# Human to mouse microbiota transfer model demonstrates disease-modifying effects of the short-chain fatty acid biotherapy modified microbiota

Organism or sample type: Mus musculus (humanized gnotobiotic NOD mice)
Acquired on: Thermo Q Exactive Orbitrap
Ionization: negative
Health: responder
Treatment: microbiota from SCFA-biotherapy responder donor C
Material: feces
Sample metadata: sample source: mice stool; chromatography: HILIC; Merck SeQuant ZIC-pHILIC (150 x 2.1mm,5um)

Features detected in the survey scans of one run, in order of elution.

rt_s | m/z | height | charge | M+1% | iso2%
681 | 156.0777 | 4.1e5 | - | - | -
681 | 171.0660 | 3.4e5 | - | - | -
681 | 154.0572 | 4.2e5 | - | - | -
681 | 293.0690 | 2.8e5 | - | - | -
681 | 171.0295 | 2.7e5 | - | - | -
682 | 232.0824 | 1.8e6 | - | - | -
682 | 219.0870 | 5.2e5 | - | - | -
682 | 259.1659 | 3.6e5 | - | - | -
682 | 150.0558 | 3.4e5 | - | - | -
682 | 176.0463 | 3.2e5 | - | - | -
682 | 345.1297 | 2.7e5 | - | - | -
682 | 255.0869 | 2.5e5 | - | - | -
683 | 269.1140 | 7.7e5 | - | - | -
683 | 193.0173 | 7.1e5 | - | - | -
683 | 201.0513 | 4.2e5 | - | - | -
683 | 273.0808 | 3.5e5 | - | - | -
683 | 399.1763 | 2.7e5 | - | - | -
684 | 282.0287 | 1.1e6 | - | - | -
684 | 278.1242 | 2.7e5 | - | - | -
684 | 224.0231 | 2.5e5 | - | - | -
686 | 172.0977 | 2.6e6 | 1 | 10 | -
686 | 257.0661 | 1.0e6 | - | - | -
686 | 355.1494 | 4.0e5 | - | - | -
686 | 270.1098 | 3.8e5 | - | - | -
686 | 87.0086 | 3.7e5 | - | - | -
686 | 234.0980 | 3.7e5 | - | - | -
686 | 111.0198 | 2.7e5 | - | - | -
687 | 273.1337 | 5.7e5 | - | - | -
687 | 303.1202 | 4.1e5 | - | - | -
687 | 184.0725 | 4.0e5 | - | - | -
687 | 349.1140 | 3.4e5 | - | - | -
687 | 243.1345 | 2.8e5 | - | - | -
688 | 287.1245 | 2.4e6 | - | - | -
688 | 325.1531 | 4.7e5 | - | - | -
688 | 121.0293 | 4.0e5 | - | - | -
688 | 171.0523 | 4.0e5 | - | - | -
689 | 209.0123 | 8.5e5 | - | - | -
690 | 236.0231 | 4.1e5 | - | - | -
691 | 292.0493 | 1.5e6 | - | - | -
691 | 172.0614 | 1.5e6 | - | - | -
691 | 389.1729 | 6.1e5 | - | - | -
691 | 143.0586 | 5.1e5 | - | - | -
691 | 150.0418 | 4.4e5 | - | - | -
691 | 327.0716 | 1.6e6 | 1 | 19 | -
691 | 169.0176 | 6.3e5 | - | - | -
691 | 185.0929 | 4.5e5 | - | - | -
691 | 87.0086 | 4.0e5 | - | - | -
692 | 126.9870 | 6.5e5 | - | - | -
692 | 199.0246 | 4.1e5 | - | - | -
692 | 202.1194 | 3.3e5 | - | - | -
693 | 514.3238 | 1.6e6 | 1 | 34 | -
693 | 313.1043 | 8.6e5 | 1 | 16 | -
693 | 184.0977 | 3.3e5 | - | - | -
693 | 187.0246 | 3.0e5 | - | - | -
693 | 238.0952 | 2.9e5 | - | - | -
693 | 276.0496 | 2.8e5 | - | - | -
694 | 186.0768 | 1.1e6 | - | - | -
694 | 203.0130 | 4.7e5 | - | - | -
694 | 239.0673 | 3.6e5 | - | - | -
694 | 325.0903 | 2.9e5 | - | - | -
694 | 215.1098 | 2.6e5 | - | - | -
695 | 259.1297 | 2.0e6 | - | - | -
695 | 258.1094 | 7.2e5 | - | - | -
695 | 170.0569 | 5.5e5 | - | - | -
695 | 222.0707 | 4.6e5 | - | - | -
695 | 411.2028 | 3.6e5 | - | - | -
696 | 216.1133 | 2.3e6 | - | - | -
696 | 365.1441 | 5.7e5 | - | - | -
697 | 225.0643 | 5.7e5 | - | - | -
697 | 345.0968 | 4.5e5 | - | - | -
697 | 740.4924 | 3.7e5 | 1 | 47 | -
697 | 353.0839 | 3.5e5 | - | - | -
697 | 125.9946 | 3.2e5 | - | - | -
697 | 348.0958 | 2.9e5 | - | - | -
698 | 275.0888 | 5.5e5 | - | - | -
698 | 331.1144 | 2.8e5 | - | - | -
698 | 346.0799 | 2.8e5 | - | - | -
698 | 167.0348 | 2.6e5 | - | - | -
699 | 128.0348 | 2.9e6 | 1 | 8 | -
699 | 253.0352 | 2.1e6 | 1 | 14 | -
699 | 283.0783 | 1.3e6 | - | - | -
699 | 187.1086 | 1.1e6 | - | - | -
699 | 285.0939 | 8.4e5 | - | - | -
699 | 129.0192 | 7.6e5 | - | - | -
699 | 330.1042 | 5.2e5 | - | - | -
699 | 194.0126 | 2.8e5 | - | - | -
700 | 249.1088 | 4.6e5 | - | - | -
700 | 228.0510 | 4.5e5 | - | - | -
700 | 321.0605 | 3.7e5 | - | - | -
700 | 410.1311 | 3.4e5 | - | - | -
700 | 298.0916 | 3.2e5 | - | - | -
700 | 146.0821 | 2.5e5 | - | - | -
701 | 147.0297 | 1.2e6 | - | - | -
701 | 511.1768 | 6.1e5 | - | - | -
701 | 172.9911 | 4.9e5 | - | - | -
701 | 254.1144 | 3.1e5 | - | - | -
701 | 320.0778 | 3.1e5 | - | - | -
701 | 173.0453 | 2.8e5 | - | - | -
701 | 288.0710 | 1.3e6 | 1 | 12 | -
701 | 100.0402 | 2.9e5 | - | - | -
701 | 412.1855 | 2.8e5 | - | - | -
701 | 260.1330 | 2.5e5 | - | - | -
702 | 329.1025 | 2.6e6 | - | - | -
702 | 267.0930 | 1.0e6 | - | - | -
702 | 153.5408 | 8.6e5 | - | - | -
702 | 295.0879 | 3.7e5 | - | - | -
702 | 415.1712 | 3.6e5 | - | - | -
702 | 258.0744 | 3.0e5 | - | - | -
703 | 198.0881 | 5.8e5 | - | - | -
703 | 421.1825 | 2.9e5 | - | - | -
703 | 331.1507 | 2.5e5 | - | - | -
704 | 513.1939 | 5.9e5 | - | - | -
704 | 132.0664 | 5.3e5 | - | - | -
704 | 268.0940 | 4.4e5 | - | - | -
704 | 164.0351 | 3.3e5 | - | - | -
704 | 256.0590 | 3.0e5 | - | - | -
705 | 175.0721 | 2.2e6 | 1 | 9 | -
705 | 294.0840 | 1.8e6 | - | - | -
705 | 173.0693 | 3.2e5 | - | - | -
706 | 269.0780 | 4.7e5 | - | - | -
706 | 165.0554 | 3.9e5 | - | - | -
706 | 355.1153 | 3.3e5 | - | - | -
706 | 351.0862 | 3.2e5 | - | - | -
706 | 282.0973 | 2.7e5 | - | - | -
706 | 189.0402 | 2.5e5 | - | - | -
707 | 318.0826 | 2.5e6 | - | - | -
707 | 347.1460 | 1.6e6 | 1 | 17 | -
707 | 133.0505 | 3.9e5 | - | - | -
707 | 306.0646 | 3.5e5 | - | - | -
707 | 313.0559 | 2.8e5 | - | - | -
708 | 339.1920 | 5.4e5 | - | - | -
708 | 173.0078 | 3.6e5 | - | - | -
708 | 180.0412 | 3.4e5 | - | - | -
708 | 414.1399 | 2.5e5 | - | - | -
709 | 274.1407 | 1.9e6 | 1 | 13 | -
709 | 290.1490 | 3.7e5 | - | - | -
710 | 329.1468 | 2.1e6 | 1 | 18 | -
710 | 306.1194 | 7.0e5 | - | - | -
710 | 453.1500 | 4.9e5 | 1 | 35 | -
710 | 311.0882 | 3.3e5 | - | - | -
710 | 351.1283 | 3.1e5 | - | - | -
710 | 154.0368 | 3.0e5 | - | - | -
711 | 319.1146 | 1.1e6 | - | - | -
711 | 138.0671 | 5.7e5 | - | - | -
711 | 319.0857 | 3.8e5 | - | - | -
711 | 515.1975 | 3.3e5 | - | - | -
711 | 164.0644 | 2.7e5 | - | - | -
711 | 334.1136 | 2.6e5 | - | - | -
711 | 349.1618 | 5.7e5 | - | - | -
711 | 299.1244 | 3.6e5 | - | - | -
711 | 399.1509 | 3.4e5 | - | - | -
711 | 251.0557 | 2.9e5 | - | - | -
711 | 225.0987 | 2.8e5 | - | - | -
711 | 123.0450 | 2.8e5 | - | - | -
712 | 220.0393 | 2.4e6 | - | - | -
712 | 182.0569 | 1.4e6 | - | - | -
712 | 240.0872 | 5.1e5 | - | - | -
712 | 563.1393 | 4.6e5 | - | - | -
712 | 261.0976 | 4.4e5 | - | - | -
712 | 315.1194 | 4.1e5 | - | - | -
712 | 339.1187 | 3.2e5 | - | - | -
712 | 264.0600 | 2.9e5 | - | - | -
712 | 229.1079 | 2.6e5 | - | - | -
713 | 290.1221 | 6.9e5 | - | - | -
713 | 217.0353 | 3.2e5 | - | - | -
714 | 242.0779 | 2.8e6 | 1 | 8 | -
714 | 152.9956 | 1.1e6 | - | - | -
714 | 322.0919 | 2.9e5 | - | - | -
714 | 577.1871 | 2.7e5 | - | - | -
715 | 317.0815 | 6.2e5 | - | - | -
715 | 290.0608 | 5.2e5 | - | - | -
715 | 309.1199 | 4.3e5 | - | - | -
715 | 137.0605 | 4.3e5 | - | - | -
715 | 407.1648 | 2.9e5 | - | - | -
716 | 371.1442 | 3.3e5 | - | - | -
716 | 194.0205 | 3.0e5 | - | - | -
717 | 214.0719 | 2.5e6 | 1 | 8 | -
717 | 251.0771 | 2.1e6 | - | - | -
717 | 431.0821 | 8.9e5 | - | - | -
717 | 505.1662 | 5.5e5 | - | - | -
717 | 220.0615 | 3.1e5 | - | - | -
717 | 144.0300 | 2.8e5 | - | - | -
717 | 334.0522 | 2.7e5 | - | - | -
718 | 312.0699 | 1.7e6 | 1 | 14 | -
718 | 581.1820 | 1.0e6 | 1 | 23 | -
718 | 374.0704 | 9.0e5 | - | - | -
718 | 234.0377 | 5.9e5 | - | - | -
718 | 304.0405 | 3.4e5 | - | - | -
719 | 250.0388 | 8.6e5 | - | - | -
719 | 311.1377 | 6.0e5 | - | - | -
720 | 222.0400 | 2.3e6 | - | - | -
720 | 290.1151 | 4.7e5 | - | - | -
720 | 260.0397 | 4.6e5 | - | - | -
720 | 544.1871 | 3.5e5 | - | - | -
720 | 229.0378 | 3.2e5 | - | - | -
720 | 150.0171 | 3.1e5 | - | - | -
720 | 130.0983 | 3.1e5 | - | - | -
720 | 305.1352 | 2.7e5 | - | - | -
721 | 253.0926 | 2.4e6 | - | - | -
721 | 178.0507 | 7.4e5 | - | - | -
721 | 138.0559 | 4.2e5 | - | - | -
721 | 290.0443 | 3.7e5 | - | - | -
721 | 244.0205 | 3.1e5 | - | - | -
721 | 183.0410 | 3.0e5 | - | - | -
721 | 187.0610 | 7.8e5 | - | - | -
721 | 232.0281 | 7.4e5 | - | - | -
721 | 440.1403 | 4.1e5 | - | - | -
721 | 425.1669 | 3.3e5 | - | - | -
721 | 215.1396 | 3.2e5 | - | - | -
721 | 150.0554 | 3.1e5 | - | - | -
721 | 368.1817 | 2.5e5 | - | - | -
722 | 173.0816 | 1.7e6 | - | - | -
722 | 274.0552 | 9.0e5 | - | - | -
722 | 205.0348 | 8.9e5 | - | - | -
722 | 176.0350 | 8.2e5 | - | - | -
722 | 305.0206 | 5.7e5 | - | - | -
722 | 223.0437 | 2.9e5 | - | - | -
722 | 140.0352 | 2.8e5 | - | - | -
722 | 208.0833 | 2.5e5 | - | - | -
723 | 162.0769 | 5.0e5 | - | - | -
723 | 205.0536 | 3.5e5 | - | - | -
723 | 312.1082 | 2.6e5 | - | - | -
723 | 317.1179 | 2.5e5 | - | - | -
724 | 240.0987 | 8.3e5 | - | - | -
724 | 412.1457 | 2.6e5 | - | - | -
725 | 119.0347 | 9.7e5 | - | - | -
725 | 243.1235 | 8.6e5 | - | - | -
725 | 185.0566 | 5.8e5 | - | - | -
725 | 252.0497 | 4.1e5 | - | - | -
725 | 160.0401 | 4.0e5 | - | - | -
725 | 372.1488 | 3.5e5 | - | - | -
726 | 283.9869 | 4.9e5 | - | - | -
726 | 255.0505 | 4.1e5 | - | - | -
727 | 203.0670 | 1.7e6 | - | - | -
727 | 204.0298 | 1.5e6 | - | - | -
727 | 361.1261 | 1.3e6 | 1 | 25 | -
727 | 180.0593 | 9.5e5 | - | - | -
727 | 149.0564 | 4.1e5 | - | - | -
727 | 208.0605 | 3.3e5 | - | - | -
727 | 303.1075 | 3.0e5 | - | - | -
728 | 94.9804 | 1.8e6 | - | - | -
728 | 244.0459 | 1.1e6 | - | - | -
728 | 338.0952 | 3.1e5 | - | - | -
728 | 118.0408 | 2.8e5 | - | - | -
728 | 280.0812 | 2.6e5 | - | - | -
728 | 193.0173 | 2.5e5 | - | - | -
729 | 323.0836 | 2.0e6 | 1 | 14 | -
729 | 244.0934 | 8.5e5 | - | - | -
729 | 263.0346 | 5.0e5 | - | - | -
729 | 119.0480 | 3.8e5 | - | - | -
729 | 207.0390 | 3.0e5 | - | - | -
729 | 237.0876 | 2.7e5 | - | - | -
730 | 239.1032 | 1.5e6 | - | - | -
730 | 277.1162 | 5.6e5 | - | - | -
730 | 234.0615 | 3.8e5 | - | - | -
730 | 345.0659 | 3.8e5 | - | - | -
730 | 408.1505 | 3.5e5 | - | - | -
730 | 347.0961 | 3.2e5 | - | - | -
730 | 410.0446 | 2.9e5 | - | - | -
730 | 326.0872 | 2.7e5 | - | - | -
730 | 570.1166 | 2.6e5 | - | - | -
731 | 302.1071 | 2.4e6 | - | - | -
731 | 316.1152 | 1.5e6 | - | - | -
731 | 162.0307 | 1.5e6 | - | - | -
731 | 372.0253 | 1.1e6 | 1 | 18 | -
731 | 203.0923 | 9.1e5 | - | - | -
731 | 413.0794 | 4.3e5 | - | - | -
731 | 389.0562 | 1.1e6 | - | - | -
731 | 171.0273 | 8.7e5 | - | - | -
731 | 302.1359 | 6.0e5 | - | - | -
731 | 293.0452 | 4.1e5 | - | - | -
731 | 206.0666 | 4.0e5 | - | - | -
731 | 269.1253 | 3.3e5 | - | - | -
732 | 128.0715 | 2.0e6 | 1 | 8 | -
732 | 231.0871 | 1.3e6 | - | - | -
732 | 192.0424 | 7.2e5 | - | - | -
732 | 395.1201 | 6.3e5 | - | - | -
732 | 131.0347 | 5.7e5 | - | - | -
732 | 157.0616 | 5.1e5 | - | - | -
732 | 267.0517 | 4.7e5 | - | - | -
732 | 302.0458 | 4.5e5 | - | - | -
732 | 353.1464 | 3.2e5 | - | - | -
732 | 308.0883 | 3.1e5 | - | - | -
732 | 393.1021 | 2.9e5 | - | - | -
732 | 201.0874 | 2.9e5 | - | - | -
733 | 258.0977 | 1.5e6 | - | - | -
733 | 215.0923 | 9.2e5 | - | - | -
733 | 218.9941 | 7.3e5 | - | - | -
733 | 179.0349 | 5.7e5 | - | - | -
734 | 409.0414 | 1.6e6 | - | - | -
734 | 190.0542 | 6.4e5 | - | - | -
734 | 226.0386 | 4.7e5 | - | - | -
734 | 237.0406 | 2.6e5 | - | - | -
735 | 293.0877 | 7.3e5 | - | - | -
735 | 333.1455 | 7.0e5 | - | - | -
735 | 287.1371 | 6.7e5 | - | - | -
735 | 149.0247 | 3.7e5 | - | - | -
735 | 272.9215 | 2.6e5 | - | - | -
737 | 94.9804 | 1.8e6 | - | - | -
737 | 228.0874 | 9.6e5 | - | - | -
737 | 569.1135 | 9.3e5 | - | - | -
737 | 316.0658 | 8.0e5 | - | - | -
737 | 344.1462 | 4.6e5 | - | - | -
737 | 369.1784 | 4.4e5 | - | - | -
737 | 328.1163 | 3.9e5 | - | - | -
737 | 268.0129 | 3.3e5 | - | - | -
737 | 243.0983 | 3.1e5 | - | - | -
737 | 207.0078 | 3.0e5 | - | - | -
737 | 180.0663 | 2.7e5 | - | - | -
738 | 431.0233 | 4.0e5 | - | - | -
738 | 248.0593 | 3.1e5 | - | - | -
738 | 284.0547 | 3.0e5 | - | - | -
738 | 309.0814 | 3.0e5 | - | - | -
738 | 318.1189 | 2.9e5 | - | - | -
739 | 215.0559 | 2.1e6 | 1 | 13 | -
739 | 239.1146 | 9.3e5 | - | - | -
739 | 259.0706 | 7.4e5 | - | - | -
739 | 176.0562 | 6.2e5 | - | - | -
739 | 198.0769 | 3.5e5 | - | - | -
739 | 132.0664 | 3.5e5 | - | - | -
739 | 220.0724 | 3.0e5 | - | - | -
739 | 369.1289 | 2.7e5 | - | - | -
739 | 268.0452 | 2.7e5 | - | - | -
740 | 122.0853 | 1.5e6 | - | - | -
740 | 385.0922 | 1.2e6 | 1 | 27 | -
740 | 204.0510 | 9.2e5 | - | - | -
740 | 397.1606 | 5.0e5 | - | - | -
740 | 383.0242 | 3.4e5 | - | - | -
740 | 389.1667 | 2.8e5 | - | - | -
741 | 272.1248 | 1.3e6 | - | - | -
741 | 295.0875 | 6.8e5 | - | - | -
741 | 171.0410 | 4.5e5 | - | - | -
741 | 181.0174 | 1.2e6 | - | - | -
741 | 381.0275 | 5.4e5 | - | - | -
741 | 270.1099 | 2.5e5 | - | - | -
742 | 511.0846 | 2.2e6 | 1 | 23 | -
742 | 387.1397 | 6.3e5 | - | - | -
742 | 188.0926 | 4.8e5 | - | - | -
743 | 200.0563 | 1.7e6 | - | - | -
743 | 210.0773 | 7.4e5 | - | - | -
743 | 273.1452 | 2.6e5 | - | - | -
744 | 255.0394 | 7.0e5 | - | - | -
744 | 289.1048 | 6.1e5 | - | - | -
745 | 269.0691 | 1.9e6 | - | - | -
745 | 223.0821 | 4.9e5 | - | - | -
745 | 533.0663 | 3.8e5 | - | - | -
745 | 458.1529 | 3.8e5 | - | - | -
745 | 355.1622 | 3.0e5 | - | - | -
745 | 240.0278 | 2.6e5 | - | - | -
746 | 216.0986 | 1.3e6 | - | - | -
746 | 150.0419 | 9.5e5 | - | - | -
746 | 309.0608 | 3.4e5 | - | - | -
747 | 208.0471 | 7.8e5 | - | - | -
747 | 152.9861 | 4.5e5 | - | - | -
747 | 87.0085 | 3.2e5 | - | - | -
748 | 114.0194 | 6.0e5 | - | - | -
748 | 160.0613 | 5.6e5 | - | - | -
748 | 166.0436 | 3.4e5 | - | - | -
748 | 209.0909 | 3.1e5 | - | - | -
748 | 273.0833 | 2.7e5 | - | - | -
748 | 324.0711 | 2.6e5 | - | - | -
749 | 187.1085 | 1.5e6 | - | - | -
749 | 210.0881 | 3.8e5 | - | - | -
749 | 344.0983 | 3.8e5 | - | - | -
749 | 229.1014 | 2.6e5 | - | - | -
750 | 185.0122 | 1.7e6 | - | - | -
750 | 233.1027 | 1.6e6 | - | - | -
750 | 276.1086 | 1.3e6 | - | - | -
750 | 202.0599 | 7.6e5 | - | - | -
750 | 230.1142 | 5.5e5 | - | - | -
750 | 222.0497 | 4.8e5 | - | - | -
750 | 341.1466 | 3.7e5 | - | - | -
750 | 124.0014 | 3.3e5 | - | - | -
750 | 172.0241 | 2.9e5 | - | - | -
751 | 136.0878 | 1.5e6 | - | - | -
751 | 240.0509 | 6.0e5 | - | - | -
751 | 222.0074 | 3.8e5 | - | - | -
751 | 242.0516 | 3.6e5 | - | - | -
751 | 228.0987 | 2.6e6 | - | - | -
751 | 278.0877 | 1.3e6 | - | - | -
751 | 257.0776 | 9.5e5 | - | - | -
751 | 137.0352 | 6.8e5 | - | - | -
751 | 341.0986 | 5.2e5 | - | - | -
751 | 242.1141 | 3.8e5 | - | - | -
751 | 192.9810 | 3.5e5 | - | - | -
752 | 180.0775 | 2.9e6 | 1 | 13 | -
752 | 345.0801 | 8.7e5 | - | - | -
752 | 175.0721 | 7.1e5 | - | - | -
752 | 250.0810 | 4.5e5 | - | - | -
752 | 377.1560 | 3.2e5 | - | - | -
753 | 212.0561 | 1.1e6 | - | - | -
753 | 304.0494 | 9.0e5 | - | - | -
753 | 197.0562 | 4.5e5 | - | - | -
753 | 306.0631 | 2.7e5 | - | - | -
754 | 333.0282 | 6.4e5 | - | - | -
754 | 174.0405 | 5.6e5 | - | - | -
754 | 174.9679 | 4.8e5 | - | - | -
754 | 200.9838 | 3.7e5 | - | - | -
754 | 217.1190 | 3.5e5 | - | - | -
754 | 364.1152 | 3.4e5 | - | - | -
